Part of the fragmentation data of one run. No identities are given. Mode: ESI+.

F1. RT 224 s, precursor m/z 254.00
55.0565 : 15 / 57.0358 : 13 / 67.0549 : 56 / 69.0330 : 26 / 69.0696 : 19 / 70.0712 : 13 / 79.0563 : 45 / 80.0517 : 12 / 81.0701 : 41 / 83.0487 : 9 / 91.0538 : 100 / 93.0699 : 81 / 95.0854 : 17 / 105.0678 : 18 / 107.0855 : 39 / 109.1001 : 12 / 117.0697 : 26 / 119.0853 : 10 / 121.0994 : 30 / 131.0827 : 33 / 133.1004 : 38 / 135.1195 : 14 / 145.1048 : 13 / 157.1022 : 9 / 159.1186 : 12 / 178.1571 : 19 / 212.1657 : 30 / 218.1975 : 17

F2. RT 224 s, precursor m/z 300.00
83.0900 : 13 / 85.0649 : 18 / 95.0847 : 13 / 109.0988 : 12 / 138.0993 : 14 / 151.1109 : 5 / 182.1534 : 8 / 194.1824 : 9 / 238.2491 : 7 / 256.2210 : 46 / 264.2220 : 6 / 265.2015 : 7 / 282.2386 : 100

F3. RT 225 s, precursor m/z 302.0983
55.0520 : 21 / 82.0713 : 18 / 98.0969 : 5 / 107.0856 : 16 / 135.1189 : 6 / 232.2034 : 4 / 266.2546 : 41 / 283.2496 : 10 / 284.2534 : 100

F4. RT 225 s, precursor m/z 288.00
43.0542 : 22 / 44.0486 : 100 / 55.0552 : 27 / 57.0359 : 31 / 57.0658 : 7 / 67.0573 : 6 / 69.0695 : 92 / 71.0551 : 22 / 81.0680 : 25 / 82.0677 : 11 / 88.0817 : 12 / 96.0821 : 39 / 106.0865 : 50 / 109.0978 : 57 / 122.1065 : 28 / 122.1370 : 10 / 147.1102 : 10 / 150.1331 : 12 / 211.2131 : 7 / 251.2474 : 62 / 269.2640 : 68

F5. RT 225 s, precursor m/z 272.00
57.0709 : 11 / 67.0517 : 82 / 69.0728 : 100 / 70.0689 : 29 / 71.0465 : 28 / 77.0362 : 28 / 81.0706 : 30 / 93.0592 : 26 / 96.0791 : 15 / 97.0019 : 5 / 100.0770 : 17 / 105.0677 : 42 / 119.0828 : 14 / 122.0976 : 13 / 131.0927 : 30 / 131.1472 : 7 / 143.0685 : 6 / 145.0968 : 14 / 155.0562 : 33 / 198.1445 : 26 / 228.1950 : 10

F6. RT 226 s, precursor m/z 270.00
43.0205 : 63 / 44.0523 : 40 / 55.0552 : 34 / 67.0514 : 32 / 79.0529 : 53 / 81.0708 : 100 / 83.0845 : 32 / 91.0556 : 84 / 93.0693 : 66 / 105.0676 : 31 / 107.0851 : 86 / 119.0831 : 38 / 121.0981 : 32 / 126.0936 : 24 / 130.0810 : 36 / 131.0921 : 44 / 133.0945 : 51 / 141.0660 : 25 / 143.0800 : 37 / 145.0968 : 27 / 147.1145 : 47 / 157.0974 : 35 / 159.1102 : 22 / 178.1597 : 23 / 182.1746 : 32 / 192.1733 : 47 / 234.1830 : 61 / 252.1942 : 70

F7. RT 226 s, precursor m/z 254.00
55.0558 : 15 / 57.0355 : 8 / 60.0479 : 14 / 67.0553 : 53 / 69.0350 : 15 / 70.0639 : 23 / 77.0377 : 17 / 79.0544 : 100 / 81.0698 : 38 / 83.0479 : 15 / 91.0549 : 64 / 93.0698 : 39 / 95.0883 : 20 / 105.0697 : 63 / 107.0833 : 30 / 110.1005 : 8 / 119.0847 : 22 / 121.0992 : 22 / 129.0727 : 11 / 131.0859 : 19 / 133.1019 : 23 / 135.1148 : 16 / 145.0965 : 18 / 159.1184 : 20 / 161.1234 : 9 / 178.1574 : 10 / 212.1605 : 10 / 236.2001 : 12

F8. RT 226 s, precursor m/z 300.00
43.0209 : 8 / 57.0313 : 12 / 69.0694 : 6 / 81.0693 : 17 / 94.0624 : 14 / 95.0870 : 7 / 98.0980 : 13 / 109.1026 : 4 / 138.0926 : 8 / 152.1428 : 10 / 156.1006 : 17 / 161.1279 : 6 / 232.0978 : 5 / 256.2303 : 8 / 264.2255 : 24 / 280.2307 : 8 / 282.2410 : 100 / 283.2738 : 7

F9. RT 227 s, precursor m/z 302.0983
55.0512 : 32 / 67.0559 : 47 / 67.0825 : 13 / 82.0721 : 11 / 87.0448 : 19 / 87.0762 : 8 / 98.0970 : 7 / 105.0703 : 13 / 106.0879 : 25 / 107.0860 : 26 / 164.1479 : 17 / 249.2311 : 19 / 257.2455 : 9 / 266.2478 : 8 / 284.2600 : 100 / 285.2336 : 5

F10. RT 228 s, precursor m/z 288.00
44.0509 : 25 / 55.0566 : 26 / 57.0713 : 100 / 70.0713 : 92 / 71.0520 : 60 / 71.0750 : 46 / 72.0543 : 64 / 80.0568 : 28 / 83.0846 : 14 / 84.0881 : 49 / 98.0931 : 30 / 122.1047 : 48 / 122.1332 : 12 / 136.1148 : 39 / 137.1211 : 10 / 175.1972 : 6 / 185.1177 : 7 / 192.1865 : 45 / 214.1611 : 11 / 225.9514 : 7 / 251.2558 : 42 / 269.2657 : 45 / 270.2443 : 5

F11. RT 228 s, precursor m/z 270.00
55.0581 : 47 / 56.0530 : 20 / 65.0342 : 13 / 67.0518 : 20 / 68.0459 : 10 / 70.0633 : 25 / 71.0536 : 14 / 79.0536 : 100 / 81.0711 : 54 / 87.0453 : 11 / 91.0546 : 73 / 93.0690 : 11 / 96.0814 : 12 / 105.0658 : 15 / 109.0602 : 14 / 116.0601 : 16 / 117.0673 : 32 / 123.0837 : 13 / 129.0684 : 11 / 130.0795 : 10 / 131.0835 : 15 / 133.0987 : 29 / 139.0759 : 15 / 145.1011 : 13 / 171.1084 : 14 / 173.1293 : 21 / 222.1779 : 15 / 252.1937 : 75

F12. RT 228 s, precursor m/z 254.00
55.0541 : 9 / 56.0491 : 19 / 67.0557 : 50 / 70.0631 : 8 / 71.0510 : 7 / 77.0374 : 28 / 79.0549 : 56 / 81.0718 : 49 / 83.0495 : 8 / 83.0869 : 10 / 84.0776 : 7 / 91.0546 : 81 / 93.0712 : 100 / 95.0861 : 65 / 98.0966 : 7 / 105.0689 : 48 / 107.0868 : 24 / 117.0691 : 15 / 119.0858 : 21 / 121.1036 : 18 / 131.0839 : 15 / 133.1028 : 27 / 135.1150 : 14 / 145.0996 : 11 / 159.1158 : 18 / 173.1360 : 9 / 212.1641 : 34 / 236.2052 : 7

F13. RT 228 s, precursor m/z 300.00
43.0187 : 19 / 57.0368 : 27 / 67.0558 : 6 / 86.0601 : 17 / 98.0978 : 11 / 120.0820 : 5 / 133.0966 : 10 / 135.1182 : 25 / 135.1599 : 6 / 138.0909 : 5 / 145.0983 : 22 / 149.1312 : 8 / 195.1134 : 4 / 210.1891 : 6 / 212.1975 : 11 / 212.2338 : 4 / 241.2393 : 9 / 256.2353 : 23 / 257.0298 : 8 / 282.0049 : 6 / 282.2408 : 100

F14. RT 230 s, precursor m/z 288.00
55.0537 : 77 / 57.0703 : 36 / 58.0404 : 39 / 58.0624 : 27 / 67.0555 : 19 / 68.0448 : 10 / 69.0684 : 41 / 70.0674 : 100 / 79.0573 : 42 / 81.0675 : 11 / 82.0696 : 32 / 83.0912 : 35 / 84.0897 : 33 / 88.0763 : 37 / 93.0679 : 38 / 94.0693 : 21 / 94.0875 : 9 / 95.0870 : 98 / 98.0982 : 33 / 106.0844 : 66 / 107.8508 : 12 / 122.0930 : 37 / 155.8394 : 6 / 251.2381 : 5 / 252.2688 : 15 / 253.1754 : 39 / 269.2585 : 35

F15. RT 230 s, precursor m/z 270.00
55.0531 : 37 / 61.0260 : 14 / 67.0541 : 20 / 68.0528 : 13 / 69.0347 : 11 / 69.0723 : 17 / 79.0553 : 33 / 80.0437 : 21 / 81.0684 : 15 / 91.0534 : 100 / 93.0690 : 35 / 95.0880 : 12 / 105.0722 : 31 / 107.0876 : 40 / 117.0679 : 14 / 119.0825 : 14 / 122.1011 : 11 / 130.0880 : 21 / 131.0814 : 42 / 133.1026 : 33 / 135.1036 : 20 / 138.1235 : 20 / 145.1002 : 48 / 157.1021 : 26 / 178.1597 : 13 / 184.1224 : 14 / 234.1780 : 36 / 252.1967 : 60

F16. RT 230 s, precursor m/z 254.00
55.0562 : 14 / 67.0546 : 86 / 69.0695 : 13 / 70.0645 : 9 / 77.0395 : 7 / 79.0554 : 100 / 81.0709 : 38 / 83.0844 : 10 / 91.0540 : 54 / 93.0699 : 57 / 95.0861 : 59 / 96.0822 : 9 / 97.0641 : 8 / 97.0980 : 5 / 105.0695 : 30 / 107.0853 : 24 / 109.1006 : 8 / 111.0805 : 13 / 117.0693 : 9 / 119.0861 : 27 / 121.1005 : 21 / 131.0855 : 14 / 133.0992 : 26 / 135.1189 : 12 / 145.1031 : 20 / 147.1189 : 14 / 159.1159 : 16 / 212.1632 : 14

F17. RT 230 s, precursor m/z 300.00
68.0651 : 12 / 79.0529 : 35 / 81.0675 : 30 / 95.0852 : 32 / 98.0932 : 16 / 120.0782 : 30 / 138.0915 : 53 / 145.0949 : 14 / 156.0964 : 24 / 238.2498 : 17 / 238.9121 : 12 / 244.7855 : 7 / 252.2257 : 32 / 282.2477 : 100 / 282.3353 : 7 / 293.1978 : 9

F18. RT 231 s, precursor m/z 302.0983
102.0925 : 29 / 161.1258 : 100 / 161.1894 : 9 / 222.9920 : 35 / 243.8197 : 12 / 266.2438 : 16

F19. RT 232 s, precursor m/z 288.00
42.0416 : 40 / 55.0536 : 92 / 67.0547 : 10 / 79.0563 : 48 / 81.0719 : 100 / 95.0889 : 57 / 99.0976 : 85 / 102.9803 : 9 / 106.0780 : 16 / 109.0997 : 37 / 109.1369 : 9 / 110.0928 : 95 / 119.8936 : 10 / 151.0336 : 17 / 184.0877 : 28 / 227.2149 : 48 / 270.1765 : 74

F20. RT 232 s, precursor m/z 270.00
67.0595 : 27 / 70.0129 : 17 / 70.0653 : 26 / 77.0783 : 33 / 77.1060 : 9 / 79.0537 : 36 / 81.0709 : 100 / 83.0478 : 65 / 83.0831 : 15 / 91.0528 : 53 / 93.0728 : 37 / 95.0437 : 35 / 107.0896 : 59 / 117.0673 : 20 / 119.0859 : 11 / 123.1093 : 11 / 124.1106 : 16 / 130.0747 : 15 / 131.0853 : 58 / 133.1014 : 16 / 145.0942 : 15 / 147.1221 : 15 / 149.1026 : 11 / 159.1161 : 30 / 234.1866 : 13 / 237.0736 : 10 / 252.1957 : 75 / 253.1241 : 11

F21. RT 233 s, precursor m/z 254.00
43.0219 : 10 / 56.0510 : 12 / 61.0304 : 25 / 67.0542 : 64 / 69.0710 : 25 / 77.0380 : 14 / 79.0552 : 84 / 81.0702 : 68 / 83.0821 : 8 / 84.0791 : 15 / 85.0691 : 8 / 91.0540 : 83 / 93.0706 : 100 / 95.0860 : 24 / 97.0639 : 18 / 105.0704 : 39 / 107.0856 : 30 / 109.1003 : 14 / 117.0693 : 21 / 119.0862 : 37 / 121.1037 : 23 / 131.0840 : 32 / 133.1007 : 30 / 135.1176 : 25 / 145.1006 : 12 / 159.1133 : 14 / 212.1575 : 17 / 236.1977 : 11

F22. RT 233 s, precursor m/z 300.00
69.0694 : 43 / 69.1009 : 8 / 88.0742 : 34 / 93.0691 : 32 / 97.1016 : 40 / 97.1344 : 6 / 147.1201 : 8 / 242.0414 : 6 / 264.2329 : 31 / 269.2628 : 15 / 272.2017 : 12 / 282.2375 : 100 / 283.7312 : 5

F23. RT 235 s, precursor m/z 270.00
67.0542 : 35 / 78.0455 : 40 / 83.0859 : 46 / 85.0623 : 47 / 87.0434 : 34 / 91.0565 : 60 / 91.1016 : 12 / 93.0727 : 76 / 95.0881 : 37 / 96.0716 : 43 / 98.1011 : 29 / 105.0675 : 81 / 107.0843 : 58 / 109.0997 : 46 / 113.0654 : 38 / 119.0841 : 31 / 119.1075 : 14 / 127.0729 : 15 / 129.0642 : 27 / 131.0840 : 50 / 133.1003 : 67 / 135.1150 : 21 / 142.0795 : 15 / 143.0850 : 33 / 182.1237 : 45 / 199.1418 : 23 / 234.1962 : 40 / 252.1986 : 100

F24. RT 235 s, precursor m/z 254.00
41.0391 : 11 / 55.0534 : 21 / 56.0502 : 14 / 67.0554 : 23 / 69.0688 : 19 / 79.0546 : 100 / 81.0693 : 56 / 83.0487 : 27 / 85.0628 : 8 / 91.0542 : 74 / 93.0711 : 80 / 95.0849 : 65 / 107.0841 : 15 / 109.1017 : 11 / 117.0697 : 23 / 119.0834 : 38 / 121.0990 : 23 / 125.0926 : 8 / 131.0833 : 16 / 133.1015 : 46 / 135.1148 : 33 / 144.0914 : 8 / 145.1008 : 14 / 147.1166 : 12 / 159.1178 : 11 / 161.1284 : 9 / 212.1658 : 13 / 236.2038 : 9

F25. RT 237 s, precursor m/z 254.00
43.0185 : 14 / 55.0542 : 45 / 56.0495 : 12 / 57.0338 : 19 / 67.0541 : 61 / 69.0731 : 19 / 70.0658 : 16 / 77.0374 : 18 / 79.0564 : 27 / 81.0709 : 100 / 91.0551 : 66 / 92.0671 : 12 / 93.0702 : 76 / 95.0864 : 21 / 96.0798 : 14 / 105.0705 : 33 / 107.0850 : 32 / 109.0997 : 26 / 119.0876 : 33 / 121.0991 : 35 / 123.1078 : 12 / 131.0846 : 43 / 133.1002 : 13 / 135.1176 : 34 / 145.1364 : 15 / 147.1149 : 11 / 159.1140 : 37 / 212.1660 : 16

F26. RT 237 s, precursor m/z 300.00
98.0895 : 13 / 112.0781 : 37 / 133.1065 : 32 / 133.1752 : 4 / 168.1119 : 45 / 178.1568 : 22 / 227.0000 : 17 / 264.2308 : 21 / 282.2410 : 100 / 282.3501 : 5

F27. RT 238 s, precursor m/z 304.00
58.0675 : 100 / 91.0518 : 64

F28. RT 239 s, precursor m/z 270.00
60.0435 : 7 / 69.0708 : 75 / 70.0096 : 6 / 79.0574 : 44 / 81.0717 : 100 / 86.0956 : 44 / 95.0481 : 20 / 105.0690 : 14 / 131.0842 : 51 / 131.1666 : 6 / 133.0992 : 25 / 149.1216 : 10 / 152.1464 : 17 / 204.1751 : 28

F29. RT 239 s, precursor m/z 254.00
44.0491 : 12 / 45.0325 : 19 / 55.0541 : 48 / 60.0460 : 8 / 67.0559 : 32 / 70.0670 : 40 / 79.0552 : 89 / 81.0628 : 9 / 84.0520 : 25 / 91.0526 : 100 / 93.0705 : 73 / 95.0836 : 37 / 97.0631 : 9 / 102.0927 : 23 / 105.0698 : 51 / 107.0854 : 43 / 109.0993 : 30 / 117.0688 : 13 / 119.0816 : 21 / 121.0991 : 11 / 129.1004 : 9 / 134.0584 : 7 / 136.1049 : 8 / 145.1036 : 13 / 159.1179 : 12 / 173.1219 : 7 / 178.1548 : 36 / 236.1986 : 22

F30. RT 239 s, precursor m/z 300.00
45.0360 : 58 / 45.0619 : 11 / 116.0992 : 16 / 147.1201 : 20 / 152.1391 : 44 / 153.1435 : 24 / 168.1120 : 100 / 177.1190 : 17 / 178.1565 : 13 / 194.1562 : 32 / 194.2181 : 7 / 236.7733 : 8 / 268.2572 : 15 / 274.2563 : 6 / 282.1897 : 5 / 282.2502 : 80

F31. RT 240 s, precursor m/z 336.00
57.0664 : 24 / 67.0566 : 27 / 71.0887 : 32 / 91.0535 : 100 / 92.0565 : 30 / 92.1184 : 5 / 95.0881 : 42

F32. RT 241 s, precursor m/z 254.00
43.0544 : 43 / 55.0545 : 13 / 55.0843 : 6 / 58.0751 : 36 / 67.0538 : 100 / 69.0749 : 12 / 79.0535 : 23 / 81.0701 : 54 / 84.0788 : 56 / 85.1019 : 15 / 86.0939 : 37 / 93.0706 : 73 / 95.0835 : 88 / 98.0625 : 13 / 105.0696 : 90 / 105.1429 : 4 / 107.0848 : 17 / 116.0642 : 13 / 117.0747 : 24 / 119.0909 : 15 / 121.0928 : 45 / 123.1171 : 8 / 133.0928 : 6 / 133.1183 : 4 / 165.0989 : 11 / 178.1639 : 46 / 218.1871 : 32 / 236.2052 : 9

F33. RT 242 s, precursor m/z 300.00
109.0754 : 83 / 152.1356 : 29 / 168.1039 : 38 / 168.1388 : 12 / 168.9672 : 21 / 178.1556 : 19 / 206.1867 : 29 / 210.1680 : 39 / 236.1969 : 85 / 236.2760 : 14 / 256.2260 : 39 / 281.2171 : 13 / 282.2445 : 100

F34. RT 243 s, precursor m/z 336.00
43.0542 : 19 / 58.0688 : 74 / 91.0512 : 100 / 91.1123 : 6 / 226.2121 : 19 / 244.2217 : 20

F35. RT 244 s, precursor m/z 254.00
45.0338 : 16 / 55.0497 : 52 / 61.0335 : 21 / 66.0490 : 35 / 67.0544 : 13 / 81.0713 : 31 / 83.0711 : 49 / 83.0972 : 9 / 84.0790 : 25 / 84.1100 : 7 / 91.0548 : 69 / 93.0698 : 100 / 95.0849 : 45 / 105.0669 : 18 / 109.1003 : 62 / 118.0750 : 54 / 119.0864 : 17 / 121.1209 : 14 / 123.1059 : 16 / 124.1085 : 23 / 133.0980 : 13 / 159.1263 : 60 / 178.1590 : 40 / 178.2217 : 7 / 196.1765 : 56 / 212.1578 : 18 / 218.1905 : 15 / 221.1078 : 15

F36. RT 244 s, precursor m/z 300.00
81.0729 : 11 / 98.0966 : 4 / 122.1049 : 5 / 138.0870 : 17 / 153.1479 : 14 / 161.1272 : 11 / 168.1132 : 100 / 177.1088 : 19 / 178.1578 : 21 / 194.1519 : 13 / 196.1687 : 17 / 212.1939 : 26 / 236.2185 : 13 / 238.2502 : 13 / 241.1846 : 20 / 246.2195 : 37 / 246.2812 : 8 / 253.1159 : 15 / 264.1816 : 10 / 267.2411 : 30 / 267.2950 : 6 / 269.1668 : 4 / 282.2710 : 15

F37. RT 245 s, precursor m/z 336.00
43.0525 : 24 / 45.0370 : 18 / 58.0662 : 21 / 89.0607 : 22 / 91.0535 : 100 / 120.9772 : 15 / 226.2133 : 22 / 244.2179 : 7

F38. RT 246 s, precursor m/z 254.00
55.0183 : 35 / 67.0549 : 85 / 67.0963 : 12 / 77.0383 : 43 / 79.0520 : 84 / 81.0727 : 29 / 82.0641 : 9 / 84.0819 : 15 / 87.0483 : 24 / 91.0518 : 14 / 93.0671 : 39 / 95.0808 : 32 / 95.1104 : 9 / 105.0702 : 100 / 117.0664 : 32 / 117.0866 : 18 / 119.0851 : 90 / 121.0994 : 15 / 123.0860 : 22 / 125.0978 : 35 / 131.0851 : 15 / 133.0917 : 7 / 135.9293 : 5 / 236.2108 : 15

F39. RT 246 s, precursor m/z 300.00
85.0993 : 22 / 89.0571 : 14 / 109.0771 : 47 / 109.1114 : 7 / 151.0913 : 10 / 152.1389 : 25 / 152.1724 : 8 / 164.1475 : 12 / 168.1148 : 100 / 178.1570 : 88 / 240.1992 : 8 / 264.1951 : 5 / 264.2557 : 21 / 283.1381 : 6

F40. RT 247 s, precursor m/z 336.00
41.0407 : 23 / 57.0740 : 14 / 58.0663 : 55 / 91.0551 : 100 / 150.1329 : 12 / 216.1305 : 9

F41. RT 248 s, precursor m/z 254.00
55.0551 : 24 / 68.0450 : 69 / 68.1010 : 8 / 70.0641 : 60 / 81.0680 : 56 / 81.0990 : 13 / 83.0858 : 66 / 84.0808 : 100 / 91.0513 : 66 / 93.0685 : 20 / 95.0842 : 42 / 100.1129 : 52 / 107.0802 : 62 / 109.1013 : 53 / 117.0732 : 77 / 117.1012 : 24 / 119.0833 : 88 / 119.1584 : 5 / 124.1071 : 52 / 124.1669 : 5 / 178.1672 : 36 / 204.1351 : 32

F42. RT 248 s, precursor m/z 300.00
46.0653 : 85 / 81.0710 : 35 / 109.0737 : 30 / 150.8993 : 21 / 152.1372 : 59 / 154.1568 : 100 / 168.1152 : 56 / 177.1102 : 80 / 177.1517 : 14 / 220.2039 : 35 / 236.2010 : 71 / 282.2428 : 39

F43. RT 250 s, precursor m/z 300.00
109.0702 : 42 / 126.1091 : 75 / 153.8215 : 26 / 178.1590 : 100 / 206.1936 : 99 / 220.8114 : 32 / 222.1870 : 58 / 236.1926 : 73

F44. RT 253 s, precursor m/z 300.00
89.0599 : 43 / 89.0924 : 22 / 138.1337 : 100 / 169.8732 : 60 / 169.9172 : 18 / 197.1662 : 67 / 269.9818 : 29

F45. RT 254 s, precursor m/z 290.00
63.0272 : 6 / 77.0332 : 10 / 77.0543 : 4 / 79.0536 : 15 / 81.0657 : 100 / 82.0647 : 50 / 95.0805 : 26 / 110.0963 : 18 / 123.1049 : 21 / 129.0586 : 17 / 131.0851 : 7 / 146.0932 : 34 / 250.2158 : 28

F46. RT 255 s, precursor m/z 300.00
227.0543 : 86 / 227.0947 : 26 / 240.1887 : 100 / 241.2771 : 29 / 256.2368 : 77 / 268.2655 : 82

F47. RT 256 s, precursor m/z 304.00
46.0669 : 33 / 58.0652 : 64 / 79.0507 : 36 / 91.0533 : 100 / 182.1166 : 10 / 212.2320 : 63

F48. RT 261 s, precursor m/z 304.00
58.0663 : 80 / 65.0349 : 11 / 91.0529 : 100 / 211.7727 : 5 / 212.1535 : 12 / 212.2397 : 27

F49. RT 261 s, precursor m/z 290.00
64.9949 : 33 / 107.0965 : 100 / 145.0630 : 73

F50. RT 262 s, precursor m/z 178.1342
44.0504 : 43 / 56.0465 : 98 / 70.0625 : 23 / 108.0795 : 23 / 110.0848 : 11 / 133.0766 : 54 / 133.1356 : 6 / 135.0934 : 52 / 135.1388 : 10 / 137.1060 : 55 / 138.0747 : 12 / 160.1125 : 35 / 162.0972 : 15 / 176.1190 : 33 / 176.1645 : 8 / 178.1360 : 100

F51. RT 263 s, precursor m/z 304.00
58.0709 : 20 / 91.0543 : 100 / 212.2328 : 12

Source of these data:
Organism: Colostethus imbricolus
Mass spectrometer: 6520 Quadrupole Time-of-Flight LC/MS
Method: 20 min gradient
Material: skin
Study: Colostethus imbricolus - SBCN column
MassIVE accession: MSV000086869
